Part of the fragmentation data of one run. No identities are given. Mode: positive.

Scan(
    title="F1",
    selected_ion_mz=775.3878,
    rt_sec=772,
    mass=[287.081,289.097,315.076,316.077,333.084,334.090,351.095,352.100,353.104,369.106,370.113,371.110,371.258,389.274],
    height=[76,70,456,90,491,139,999,227,44,697,156,55,49,50]
)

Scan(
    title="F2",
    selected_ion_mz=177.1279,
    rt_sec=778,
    mass=[100.094,101.049,103.045,104.058,106.030,106.098,106.851,116.056,118.067,121.096,130.065,132.075,140.045],
    height=[714,294,831,999,344,134,101,411,487,361,210,260,336]
)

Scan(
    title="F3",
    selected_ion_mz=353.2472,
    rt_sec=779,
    mass=[95.080,101.051,102.094,103.046,104.042,112.044,115.055,117.069,120.043,121.053,128.048,130.059,131.046,132.044,142.073,149.076,158.065,218.074,271.170,288.091,295.112,306.104,307.230,308.172,311.114,315.106,316.251,318.192,333.117,335.092,335.219,336.081,337.266,345.652,351.184,353.243],
    height=[168,92,87,179,120,98,98,105,114,125,92,302,131,123,90,103,85,153,81,112,127,83,92,96,114,109,111,88,160,112,142,144,155,98,203,999]
)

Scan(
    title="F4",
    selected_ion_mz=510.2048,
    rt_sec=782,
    mass=[120.042,130.060,256.112,267.085,268.095,269.104,283.078,284.115,295.227,296.235,297.098,299.096,315.109,355.149,356.140,373.151,374.155,375.147,448.245],
    height=[46,113,40,53,84,107,55,58,66,46,62,48,130,263,67,999,122,40,58]
)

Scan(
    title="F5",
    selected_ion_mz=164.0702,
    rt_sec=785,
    mass=[94.036,105.067,106.079,106.142,130.055],
    height=[41,999,116,41,90]
)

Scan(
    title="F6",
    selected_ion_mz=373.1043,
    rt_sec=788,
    mass=[93.068,94.059,103.048,104.047,105.030,116.046,119.077,120.040,121.054,130.053,131.083,132.044,135.116,146.057,148.041,256.105,266.073,274.089,279.069,286.143,291.156,294.162,295.101,298.128,327.100,328.114,329.123,336.117,338.091,353.244,354.250,356.159,357.138,357.240,358.110,371.260],
    height=[62,65,107,134,97,562,94,999,62,120,133,78,62,87,284,64,95,86,65,86,70,64,96,73,608,71,65,91,69,136,217,78,94,71,65,238]
)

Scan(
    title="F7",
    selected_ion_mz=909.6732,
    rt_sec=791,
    mass=[398.337,399.341,400.344,401.345],
    height=[696,999,469,89]
)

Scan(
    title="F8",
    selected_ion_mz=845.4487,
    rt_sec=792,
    mass=[100.069,124.072,135.070,270.085,274.110,288.121,299.263,330.113,344.156,375.095,383.116,398.340,399.343,431.152,452.209,454.207,469.210,470.236,491.402,502.267,504.142,625.284,700.236,743.366,747.369,752.366,760.380,761.365,778.396,792.429,793.410,796.409,797.402,810.428,811.415,814.406],
    height=[128,123,128,130,161,169,154,147,202,159,123,999,192,157,214,123,190,479,123,408,128,135,123,128,130,249,572,228,532,330,206,612,273,534,470,123]
)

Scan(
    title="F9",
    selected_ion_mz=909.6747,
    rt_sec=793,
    mass=[398.341,399.344,400.349,401.346],
    height=[770,999,446,82]
)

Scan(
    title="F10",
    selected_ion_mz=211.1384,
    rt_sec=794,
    mass=[91.051,92.048,93.036,94.053,95.080,97.095,98.056,103.062,104.053,105.055,106.031,107.060,109.084,111.073,114.050,115.049,116.065,117.066,118.054,120.082,121.056,123.115,126.043,126.123,128.047,129.048,130.062,131.066,132.081,133.071,138.056,138.121,143.082,147.071,173.080,195.094],
    height=[294,192,155,166,151,196,659,170,852,460,136,219,230,192,256,999,185,204,170,128,155,196,192,140,170,283,471,811,189,204,132,147,185,343,456,128]
)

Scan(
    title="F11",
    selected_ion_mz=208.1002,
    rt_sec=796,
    mass=[92.021,102.044,103.051,104.048,115.052,117.058,118.063,119.041,120.046,128.048,129.048,130.064,131.069,144.078,146.081,154.065,172.076],
    height=[48,51,309,86,47,52,80,44,53,300,103,999,228,79,132,96,314]
)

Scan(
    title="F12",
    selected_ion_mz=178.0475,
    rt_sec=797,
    mass=[99.053,100.068,103.053,108.081,116.050,121.065,131.058],
    height=[333,278,999,146,173,708,354]
)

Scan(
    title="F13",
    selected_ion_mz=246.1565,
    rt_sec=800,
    mass=[92.047,94.072,95.003,95.049,103.054,104.056,105.060,106.058,107.047,110.054,111.033,112.023,113.006,115.057,120.043,130.060,134.066,137.056,151.067,158.052,159.074,165.111],
    height=[130,50,44,50,163,73,44,61,67,101,48,45,47,124,999,117,57,56,46,41,51,46]
)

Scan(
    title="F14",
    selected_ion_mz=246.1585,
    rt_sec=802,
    mass=[92.047,94.058,95.010,103.051,105.063,108.043,115.047,116.053,120.042,129.061,130.065],
    height=[103,90,48,229,63,190,58,55,999,56,90]
)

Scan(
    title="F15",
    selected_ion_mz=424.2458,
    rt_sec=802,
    mass=[94.058,105.068,107.088,117.068,119.083,120.043,121.052,121.096,271.165,278.102,299.223,307.231,323.251,327.201,333.212,335.246,341.242,351.238,352.230,353.244,354.250,359.256,368.997,369.240,370.249,371.259,372.257,373.246,387.250,388.258,389.268,390.173,405.254,406.263,407.270,422.161],
    height=[74,196,86,95,57,971,56,78,144,94,45,62,72,52,51,71,173,192,75,381,140,55,45,666,237,537,234,69,999,411,322,47,121,133,124,90]
)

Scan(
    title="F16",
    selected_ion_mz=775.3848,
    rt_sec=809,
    mass=[148.038,176.068,194.048,287.079,315.074,333.085,351.096,352.100,369.107,370.109,371.113],
    height=[247,204,71,57,74,43,190,52,999,322,52]
)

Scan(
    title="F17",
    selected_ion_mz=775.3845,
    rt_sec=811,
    mass=[148.038,158.059,176.068,194.047,287.079,315.076,333.085,351.097,352.099,369.106,370.109],
    height=[243,46,180,50,72,50,47,191,43,999,243]
)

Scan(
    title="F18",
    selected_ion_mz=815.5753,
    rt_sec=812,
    mass=[337.250,353.244,354.249,355.262,356.264,371.256,373.272,374.274,389.269,390.267,391.281,392.287,407.278,408.279,799.569],
    height=[72,81,40,999,225,67,931,229,67,43,287,64,232,155,78]
)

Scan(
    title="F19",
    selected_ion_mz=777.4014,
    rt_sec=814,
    mass=[148.039,176.070,194.046,287.081,315.075,351.096,352.097,369.106,370.109,371.111],
    height=[196,120,54,51,55,172,55,999,310,51]
)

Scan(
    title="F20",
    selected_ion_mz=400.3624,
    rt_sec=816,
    mass=[98.093,99.094,105.069,107.086,398.339],
    height=[999,75,56,49,990]
)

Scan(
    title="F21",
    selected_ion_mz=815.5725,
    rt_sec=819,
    mass=[325.249,337.251,353.246,354.250,355.262,356.265,371.256,372.259,373.272,374.276,389.267,390.272,391.279,392.287,407.278,408.281,409.284,799.575],
    height=[67,76,110,59,999,347,117,73,944,309,106,60,239,66,429,294,66,45]
)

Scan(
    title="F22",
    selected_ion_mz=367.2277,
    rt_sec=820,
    mass=[91.050,101.056,103.050,104.047,105.067,111.047,115.054,119.080,120.046,121.117,130.062,132.088,134.054,147.086,148.050,159.081,176.067,181.126,257.082,259.083,271.093,272.107,287.077,289.097,303.162,315.068,322.112,325.155,331.191,333.077,347.173,349.203,350.208,352.081,365.113,367.228],
    height=[85,47,84,64,98,41,46,54,199,42,42,42,43,110,74,34,42,35,36,45,51,35,170,52,35,98,35,45,44,51,47,89,50,40,105,999]
)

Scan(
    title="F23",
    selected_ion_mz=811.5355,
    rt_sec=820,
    mass=[307.237,325.250,335.234,353.247,354.250,355.264,367.224,368.231,369.235,371.258,372.251,373.273,389.268,390.272,403.250,404.239,407.277,408.281],
    height=[54,148,88,232,62,163,238,162,41,279,52,153,286,52,58,80,999,115]
)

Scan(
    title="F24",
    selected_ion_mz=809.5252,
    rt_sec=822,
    mass=[349.212,353.244,367.223,368.230,369.231,371.258,385.235,389.267,403.244,404.242,405.249,407.278,424.307],
    height=[70,69,999,468,60,63,60,87,382,149,40,243,55]
)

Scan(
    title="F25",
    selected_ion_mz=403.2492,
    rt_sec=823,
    mass=[98.091,105.066,349.217,367.227,368.224,400.352,401.359],
    height=[79,55,47,220,48,128,999]
)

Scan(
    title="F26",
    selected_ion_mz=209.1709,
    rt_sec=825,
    mass=[80.049,92.021,92.066,93.061,94.061,95.077,96.085,103.054,104.050,105.056,106.057,107.058,108.067,109.086,110.079,113.039,114.087,115.058,117.067,118.057,121.076,122.078,124.092,133.072,134.076,135.092,138.075,140.048,141.054,147.088,150.102,151.076,153.102,154.102,163.117,191.138],
    height=[82,109,92,88,591,100,53,68,113,72,125,275,180,101,101,76,369,498,135,92,999,199,96,209,144,357,80,68,66,84,82,82,412,121,62,109]
)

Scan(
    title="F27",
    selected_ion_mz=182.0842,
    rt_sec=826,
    mass=[91.053,94.052,96.039,97.048,107.062,109.055,110.070,113.000,120.040,121.089,122.052,124.040,133.053,134.094,136.070,138.078,140.062,149.045,164.079,182.081],
    height=[167,217,999,167,457,190,411,54,185,217,122,136,217,185,154,59,298,108,95,560]
)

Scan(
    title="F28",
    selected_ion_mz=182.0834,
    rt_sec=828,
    mass=[90.045,92.021,94.031,95.046,96.039,97.067,99.007,103.057,107.066,108.089,109.069,110.057,120.981,126.057,134.053,136.074,140.085,142.085,156.057,164.077,182.085],
    height=[124,180,128,189,842,233,140,116,205,385,156,999,96,152,152,650,156,193,217,173,525]
)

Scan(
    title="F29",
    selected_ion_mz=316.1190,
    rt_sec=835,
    mass=[91.049,92.051,109.100,120.043,121.049,138.056,314.106,316.121],
    height=[999,155,41,977,110,68,51,100]
)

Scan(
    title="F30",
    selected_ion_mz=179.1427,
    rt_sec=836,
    mass=[91.051,94.056,100.067,102.089,104.040,105.069,109.066,111.095,115.047,118.067,119.043,120.022,120.929,121.068,133.048],
    height=[355,339,388,330,339,190,173,314,314,413,264,50,50,999,314]
)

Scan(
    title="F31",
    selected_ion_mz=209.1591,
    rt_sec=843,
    mass=[91.049,92.052,93.067,94.067,95.080,96.082,97.032,99.040,103.049,105.070,107.082,108.088,109.099,111.076,113.058,115.062,116.057,117.069,119.085,121.081,123.113,131.086,135.080,149.122,163.152],
    height=[926,89,662,84,640,46,153,52,137,285,999,57,212,54,49,64,55,149,53,189,411,105,131,81,48]
)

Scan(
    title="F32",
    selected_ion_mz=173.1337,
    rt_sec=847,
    mass=[91.052,97.976,105.066,114.065,115.040,119.080,124.943,126.041,127.056,128.049,129.069,130.159,145.103,156.046],
    height=[463,276,309,309,349,398,122,292,309,430,999,292,309,333]
)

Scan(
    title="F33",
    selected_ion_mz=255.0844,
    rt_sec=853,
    mass=[103.047,113.041,117.056,126.042,127.051,128.051,129.055,130.065,130.152,140.048,142.057,145.071,146.059,153.049,154.066,155.062,156.067,164.047,181.076,227.079],
    height=[68,52,126,42,261,453,98,119,40,111,64,50,238,74,999,446,50,43,165,195]
)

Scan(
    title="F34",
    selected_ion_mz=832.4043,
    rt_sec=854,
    mass=[275.084,284.123,288.098,293.082,294.096,317.224,332.110,333.091,335.235,336.236,341.109,346.748,351.093,353.108,353.237,369.109,370.151,371.190,381.129,397.016,403.122,427.395,428.278,446.298,447.281,464.316,466.280,468.198,472.201,476.196,481.333,486.295,488.273,489.210,505.170,520.280],
    height=[199,203,192,199,210,185,220,196,304,230,307,171,492,238,328,999,416,248,213,189,178,196,723,185,384,349,210,245,213,168,416,423,210,203,398,185]
)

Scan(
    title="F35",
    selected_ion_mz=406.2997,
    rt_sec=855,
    mass=[97.062,100.071,105.067,107.078,119.077,120.044,121.067,133.099,143.089,157.102,253.154,261.169,268.188,270.182,275.175,291.190,293.195,310.210,317.223,323.235,333.219,334.224,335.235,336.236,341.245,351.229,352.255,353.253,354.251,369.241,370.264,371.272,372.275,387.251,388.269],
    height=[183,65,190,129,103,40,81,44,43,43,58,50,68,56,80,60,53,46,115,75,290,60,999,311,53,407,363,230,80,875,745,200,51,165,87]
)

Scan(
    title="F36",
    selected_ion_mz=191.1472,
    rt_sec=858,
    mass=[81.060,91.049,92.051,93.069,95.083,103.051,105.067,107.080,108.101,109.096,110.110,111.077,115.053,116.063,117.066,118.072,119.082,121.091,123.105,128.064,129.067,131.083,133.084],
    height=[44,999,47,178,133,196,504,574,65,87,47,40,205,185,153,131,71,132,67,139,137,100,48]
)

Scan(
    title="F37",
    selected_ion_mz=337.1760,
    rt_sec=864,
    mass=[92.045,120.043,121.045,319.162,320.167],
    height=[50,999,104,728,108]
)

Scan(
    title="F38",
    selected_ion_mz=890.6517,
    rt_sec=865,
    mass=[259.092,337.014,337.243,338.248,339.256,354.263,355.281,356.305,372.287,405.300,409.316,412.283,413.282,414.288,427.161,430.288,431.289,431.426,450.303,459.122,466.310,467.311,468.318,470.299,483.342,484.334,485.176,485.344,486.208,488.292,494.285,520.182,571.472,874.620,875.620,876.624],
    height=[81,92,307,162,83,123,302,185,98,80,109,999,575,383,118,295,301,80,129,100,419,558,231,101,98,134,195,175,123,469,80,92,86,520,642,333]
)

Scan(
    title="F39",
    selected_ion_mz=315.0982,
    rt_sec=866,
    mass=[93.066,98.057,101.050,104.043,105.024,107.082,113.075,119.080,120.038,122.075,124.091,128.050,130.064,132.042,133.050,135.072,144.147,150.053,251.069,252.081,254.081,261.327,265.174,267.140,268.044,268.104,269.110,270.125,272.094,279.141,281.057,281.168,284.083,288.110,296.132,313.177],
    height=[96,54,103,83,182,74,67,46,58,70,59,74,79,999,76,46,54,117,104,74,56,54,62,96,58,63,82,51,47,56,56,131,52,106,55,63]
)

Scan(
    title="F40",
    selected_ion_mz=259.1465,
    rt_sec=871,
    mass=[90.036,91.063,92.040,94.061,95.084,96.082,97.067,99.077,103.059,105.054,106.063,107.066,108.075,109.097,112.098,113.052,117.067,119.083,120.040,121.069,121.123,123.105,127.047,133.084,134.096,135.113,136.072,137.055,139.051,160.075,179.963,257.126,259.143],
    height=[27,40,49,27,136,16,40,61,60,102,39,69,32,47,25,39,69,102,154,55,33,23,22,34,28,43,29,13,21,26,24,25,999]
)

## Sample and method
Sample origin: Streptomyces
Instrument: micrOTOF-Q II
Extract: ethyl acetate
Insecticidal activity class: A
Medium: A1 liquid medium
Method: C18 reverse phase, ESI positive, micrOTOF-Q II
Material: bacterial culture extract
Dataset: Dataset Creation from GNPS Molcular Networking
